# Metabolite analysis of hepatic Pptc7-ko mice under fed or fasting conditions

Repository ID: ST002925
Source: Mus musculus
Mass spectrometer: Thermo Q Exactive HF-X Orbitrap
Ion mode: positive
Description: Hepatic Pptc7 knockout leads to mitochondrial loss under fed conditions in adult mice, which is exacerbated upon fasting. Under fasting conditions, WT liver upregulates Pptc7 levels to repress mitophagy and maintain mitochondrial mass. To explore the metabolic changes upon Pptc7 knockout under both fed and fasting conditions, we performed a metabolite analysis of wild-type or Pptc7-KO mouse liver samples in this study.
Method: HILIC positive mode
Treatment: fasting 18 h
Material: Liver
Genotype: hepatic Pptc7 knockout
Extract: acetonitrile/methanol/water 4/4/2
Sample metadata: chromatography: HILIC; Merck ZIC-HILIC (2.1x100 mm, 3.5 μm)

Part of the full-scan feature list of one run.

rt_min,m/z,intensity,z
0.84,233.078,1.0e6,-
0.84,212.149,6.5e5,-
0.84,196.169,5.6e5,-
0.84,136.075,4.7e5,-
0.84,907.630,4.0e5,-
0.84,170.117,3.9e5,-
0.84,610.300,3.9e5,-
0.84,89.060,3.5e5,-
0.84,137.059,3.3e5,-
0.84,270.146,2.8e5,-
0.84,162.112,2.8e5,-
0.85,81.045,1.8e6,-
0.85,98.072,1.8e6,-
0.85,223.141,1.0e6,-
0.85,179.070,3.5e5,-
0.85,179.143,3.1e5,-
0.86,138.091,1.8e6,-
0.86,248.038,9.1e5,-
0.86,337.273,7.7e5,1
0.86,694.495,6.2e5,-
0.86,339.289,4.6e5,-
0.86,446.362,4.2e5,-
0.86,716.414,3.3e5,-
0.86,226.056,3.2e5,-
0.87,727.464,3.9e5,-
0.87,397.219,3.8e5,-
0.88,277.104,1.6e6,-
0.88,151.096,1.3e6,-
0.88,123.390,1.3e6,-
0.88,928.617,1.2e6,1
0.88,421.196,3.0e5,-
0.89,80.050,3.1e6,-
0.89,119.060,2.8e6,-
0.89,122.721,1.1e6,-
0.89,79.042,1.1e6,-
0.89,96.045,5.7e5,-
0.89,375.075,3.9e5,-
0.89,78.034,3.8e5,-
0.90,114.066,2.3e6,-
0.90,125.071,1.4e6,-
0.90,721.506,1.1e6,-
0.90,475.146,9.5e5,1
0.90,708.511,8.7e5,-
0.90,335.199,8.3e5,-
0.90,231.072,7.5e5,-
0.90,373.078,5.5e5,-
0.90,362.210,5.4e5,-
0.90,188.066,4.6e5,-
0.90,122.362,3.5e5,-
0.90,200.089,3.0e5,-
0.91,292.193,1.9e6,-
0.91,97.040,1.1e6,-
0.91,143.081,6.6e5,-
0.91,243.120,5.7e5,-
0.91,401.337,5.5e5,-
0.91,384.192,4.5e5,-
0.91,351.149,3.6e5,-
0.91,439.170,3.6e5,-
0.92,283.175,3.6e6,1
0.92,305.156,3.3e6,1
0.92,381.130,5.4e5,-
0.92,499.191,5.1e5,-
0.92,288.154,4.4e5,-
0.92,409.183,3.7e5,-
0.92,108.056,1.7e6,-
0.92,317.279,5.5e5,-
0.92,343.174,3.9e5,-
0.92,808.480,3.4e5,-
0.92,834.525,3.3e5,-
0.93,223.089,1.1e6,-
0.93,84.045,3.2e5,-
0.94,810.500,3.1e5,-
0.95,210.079,3.2e6,-
0.95,344.227,2.9e6,1
0.95,198.308,2.4e6,2
0.95,407.199,1.3e6,-
0.95,116.071,1.3e6,-
0.95,349.182,1.1e6,-
0.95,728.394,7.7e5,-
0.95,121.032,6.7e5,-
0.95,197.446,6.2e5,-
0.95,641.186,4.7e5,-
0.95,285.199,4.4e5,-
0.95,209.102,4.2e5,-
0.95,199.313,4.1e5,-
0.95,643.183,4.1e5,-
0.95,983.575,4.0e5,1
0.95,91.111,3.9e5,-
0.95,334.203,3.4e5,-
0.96,619.271,3.1e6,1
0.96,337.104,2.9e6,1
0.96,135.080,2.2e6,1
0.96,299.148,1.6e6,-
0.96,627.258,1.0e6,1
0.96,165.075,8.7e5,-
0.96,327.201,6.3e5,-
0.96,548.234,5.1e5,-
0.96,107.086,4.9e5,-
0.96,316.175,4.0e5,-
0.96,643.231,3.4e5,-
0.96,120.048,3.4e5,-
0.96,81.017,3.2e5,-
0.96,406.108,3.2e5,-
0.97,102.055,2.2e6,-
0.97,369.347,3.8e5,-
0.98,222.127,1.3e6,1
0.98,791.454,7.8e5,-
0.98,118.065,4.4e5,-
0.98,197.119,3.7e5,-
0.98,393.209,3.5e5,-
0.98,166.077,2.8e5,-
0.99,310.210,2.1e6,1
0.99,729.397,4.1e5,-
1.00,227.211,1.0e6,-
1.00,270.217,1.0e6,-
1.00,863.583,7.2e5,-
1.00,355.331,6.6e5,-
1.01,792.458,3.3e5,-
1.01,387.357,3.0e5,-
1.02,227.183,3.1e6,-
1.02,790.450,1.6e6,-
1.02,212.164,1.1e6,-
1.03,98.072,1.5e6,-
1.03,203.139,8.7e5,-
1.03,113.071,8.1e5,-
1.03,493.360,4.5e5,-
1.04,267.175,1.3e6,-
1.04,217.154,4.1e5,-
1.05,198.185,2.1e6,1
1.05,180.174,1.1e6,1
1.05,208.169,8.0e5,-
1.05,163.148,5.3e5,-
1.05,181.158,4.7e5,-
1.05,209.153,3.6e5,-
1.05,134.081,2.5e6,1
1.05,388.253,1.3e6,-
1.05,230.175,7.4e5,-
1.05,227.164,3.8e5,-
1.05,238.147,2.9e5,-
1.06,813.549,2.9e5,-
1.08,154.050,1.1e6,-
1.08,712.300,1.0e6,1
1.08,432.279,9.7e5,1
1.08,383.143,9.0e5,-
1.08,392.192,7.2e5,-
1.08,433.241,6.0e5,-
1.08,906.635,4.8e5,1
1.08,213.105,4.5e5,-
1.08,245.059,4.1e5,-
1.08,809.516,3.5e5,-
1.08,200.089,3.3e5,-
1.08,307.201,3.2e5,-
1.08,225.133,3.0e5,-
1.09,177.066,2.4e6,1
1.09,762.504,2.2e6,1
1.09,960.542,1.1e6,1
1.09,414.174,9.0e5,1
1.09,789.522,8.0e5,-
1.09,739.508,7.3e5,-
1.09,136.039,5.8e5,-
1.09,624.506,5.7e5,-
1.09,446.253,4.8e5,1
1.09,928.618,4.5e5,1
1.09,830.497,4.3e5,1
1.09,808.481,4.2e5,-
1.09,784.483,4.2e5,-
1.09,749.530,3.8e5,-
1.09,736.488,2.8e5,-
1.10,168.065,1.8e6,1
1.10,285.199,3.3e5,-
1.10,257.099,2.8e5,-
1.11,247.115,1.2e6,-
1.11,577.518,1.1e6,-
1.11,812.546,4.1e5,-
1.11,603.534,3.9e5,1
1.11,560.327,2.8e5,-
1.11,126.022,2.8e5,-
1.12,721.506,1.2e6,1
1.12,802.476,5.1e5,1
1.13,575.502,4.8e5,1
1.13,332.315,4.7e5,-
1.14,623.502,1.3e6,-
1.14,81.045,1.1e6,-
1.14,549.183,1.1e6,1
1.14,808.514,7.2e5,-
1.14,771.512,4.6e5,1
1.14,578.522,4.5e5,-
1.14,724.527,3.5e5,-
1.14,760.487,3.3e5,-
1.15,395.167,8.8e5,1
1.15,150.055,8.0e5,-
1.15,602.404,5.8e5,1
1.15,339.170,5.0e5,-
1.16,130.159,1.1e6,-
1.16,222.115,6.6e5,-
1.16,222.054,2.9e5,-
1.17,219.063,5.0e5,-
1.17,125.090,3.5e5,-
1.18,296.098,3.4e6,1
1.18,912.538,3.1e6,1
1.18,664.297,1.8e6,1
1.18,251.090,9.3e5,-
1.18,476.306,6.7e5,1
1.20,181.107,1.5e6,-
1.20,252.099,4.0e5,-
1.20,198.133,3.0e5,-
1.21,252.108,3.5e5,-
1.22,392.211,4.6e5,1
1.23,79.990,2.3e6,-
1.23,242.105,3.4e5,-
1.23,145.985,2.9e5,-
1.24,146.980,2.9e6,1
1.24,81.045,1.3e6,-
1.24,98.072,1.2e6,-
1.24,189.123,4.7e5,-
1.26,288.149,7.5e5,1
1.26,714.505,5.5e5,-
1.26,520.332,4.4e5,-
1.27,167.081,3.2e5,-
1.28,275.232,2.8e5,-
1.29,190.162,2.9e5,-
1.30,384.771,8.2e5,-
1.30,525.259,3.1e5,-
1.32,252.157,5.1e5,-
1.33,256.850,3.8e5,3
1.34,154.086,5.8e5,-
1.34,385.273,4.0e5,-
1.34,494.266,3.0e5,1
1.35,69.045,2.2e6,-
1.35,731.490,5.6e5,1
1.35,483.248,3.1e5,-
1.35,305.288,2.8e5,-
1.36,98.072,9.3e5,-
1.37,496.272,5.5e5,-
1.38,357.199,3.8e5,1
1.42,112.059,5.9e5,-
1.42,518.311,4.7e5,1
1.42,159.063,2.8e5,-
1.43,564.358,3.0e5,1
1.44,172.040,3.5e5,-
1.53,167.092,9.3e5,-
1.53,192.123,3.8e5,-
1.54,187.144,3.7e5,-
1.54,608.387,3.2e5,-
1.55,104.071,1.0e6,-
1.56,86.060,5.7e5,-
1.56,482.293,5.6e5,-
1.57,457.180,1.7e6,1
1.57,150.058,5.3e5,-
1.57,311.269,4.7e5,-
1.59,98.072,9.8e5,-
1.59,113.071,9.3e5,-
1.59,402.263,6.2e5,1
1.59,250.184,4.0e5,-
1.59,166.097,3.8e5,-
1.59,140.082,3.7e5,-
1.60,148.993,2.4e6,-
1.60,123.941,1.8e6,-
1.60,208.918,6.2e5,-
1.60,233.914,4.7e5,-
1.60,174.112,4.0e5,-
1.61,107.967,2.6e6,-
1.61,192.944,6.5e5,-
1.61,235.913,4.2e5,-
1.61,164.967,3.8e5,-
1.61,346.273,3.4e5,-
1.61,309.869,3.1e5,-
1.61,324.845,2.8e5,-
1.62,464.282,1.6e6,1
1.62,139.914,1.6e6,-
1.62,522.285,1.1e6,1
1.62,694.495,8.6e5,1
1.62,392.192,7.9e5,1
1.62,500.303,7.6e5,1
1.62,544.267,5.1e5,-
1.62,421.316,5.1e5,-
1.62,293.895,4.9e5,-
1.62,607.390,4.4e5,-
1.62,307.201,3.9e5,-
1.62,277.921,3.8e5,-
1.62,311.211,3.4e5,-
1.62,190.020,3.0e5,-
1.62,222.152,3.0e5,-
1.62,233.971,2.8e5,-
1.63,680.479,2.4e6,1
1.63,708.510,1.7e6,1
1.63,460.268,8.8e5,-
1.63,760.441,3.3e5,1
1.63,750.518,2.8e5,1
1.65,261.199,5.9e5,-
1.68,485.358,2.2e6,1
1.68,361.273,3.9e5,-
1.69,531.309,4.7e5,-
1.69,536.265,3.9e5,-
1.69,270.167,2.9e5,-
1.74,198.149,3.4e5,-
1.76,277.125,3.0e5,-
1.77,148.097,3.1e6,1
1.77,130.086,2.6e6,1
1.77,384.771,2.0e6,2
1.77,256.850,1.2e6,3
1.77,84.064,3.2e5,-
1.78,245.222,9.7e5,1
1.78,434.779,3.7e5,-
1.79,120.066,2.4e6,-
1.81,166.097,4.5e5,-
1.82,205.050,1.6e6,-
1.83,81.045,2.0e6,-
1.83,183.068,1.4e6,-
1.83,98.072,1.3e6,-
1.83,188.074,4.2e5,-
1.86,262.237,3.1e5,-
1.89,90.055,2.6e6,-
1.90,462.266,6.3e5,-
1.90,173.067,4.8e5,-
1.91,742.536,2.4e6,1
1.91,744.552,1.9e6,1
1.91,796.526,1.6e6,1
1.91,480.277,1.5e6,-
1.91,538.280,1.3e6,1
1.91,130.159,1.0e6,-
1.91,548.284,7.9e5,-
1.91,116.071,5.6e5,-
1.91,560.262,4.4e5,1
1.91,509.333,4.2e5,-
1.92,498.287,6.8e5,-
1.92,261.199,4.2e5,-
1.93,74.061,8.0e5,-
1.94,760.440,3.2e5,1
1.97,234.040,5.6e5,-
1.97,514.283,4.5e5,-
1.97,809.521,2.8e5,1
1.98,212.058,2.4e6,1
1.98,717.525,1.5e6,-
1.98,444.383,7.1e5,1
1.98,533.325,6.4e5,1
1.98,142.122,6.0e5,-
1.98,325.284,4.7e5,-
1.98,908.597,4.5e5,1
1.98,481.280,4.4e5,-
1.98,306.205,3.8e5,-
1.98,516.298,3.4e5,-
1.99,81.045,1.4e6,-
1.99,98.072,8.7e5,-
1.99,165.113,6.8e5,-
1.99,174.149,6.5e5,-
1.99,230.139,4.4e5,-
1.99,125.090,4.2e5,-
1.99,169.097,3.9e5,-
1.99,206.066,3.3e5,-
1.99,352.231,3.0e5,-
2.00,102.055,5.2e5,-
2.02,104.107,1.4e6,-
2.02,86.097,1.2e6,-
2.03,137.059,1.4e6,-
2.03,370.294,1.2e6,-
2.03,129.066,5.6e5,-
2.03,219.134,3.1e5,-
2.03,746.560,3.0e5,-
2.04,550.265,1.8e6,1
2.04,718.530,5.6e5,-
2.04,210.087,4.6e5,-
2.04,420.237,3.7e5,-
2.04,603.292,3.1e5,-
2.06,177.088,8.9e5,-
2.06,98.072,7.1e5,-
2.06,232.136,4.3e5,-
2.07,79.990,2.5e6,-
2.07,71.061,1.0e6,-
2.08,430.367,1.4e6,1
2.08,909.545,4.5e5,1
2.08,127.087,2.8e5,-
2.09,273.253,3.7e5,-
2.10,104.993,2.0e6,-
2.10,74.097,1.1e6,-
2.10,88.076,8.0e5,-
2.10,81.988,3.0e5,-
2.11,233.099,2.3e6,1
2.11,128.107,7.8e5,-
2.11,521.334,5.1e5,-
2.12,270.122,6.9e5,1
2.12,362.326,5.3e5,-
2.12,414.173,5.2e5,1
2.12,299.269,4.5e5,-
2.15,98.072,6.7e5,-
2.16,356.351,2.2e6,1
2.16,212.095,1.1e6,1
2.16,585.374,4.9e5,-
2.16,237.159,3.9e5,-
2.16,933.557,3.2e5,-
2.17,317.189,2.5e6,1
2.17,358.367,1.2e6,-
2.17,303.173,3.3e5,-
2.20,293.190,5.8e5,-
2.20,213.159,3.0e5,-
2.23,139.050,4.6e5,-
2.23,234.206,3.2e5,-
2.24,104.107,1.6e6,-
2.25,723.483,5.5e5,-
2.25,372.346,3.6e5,-
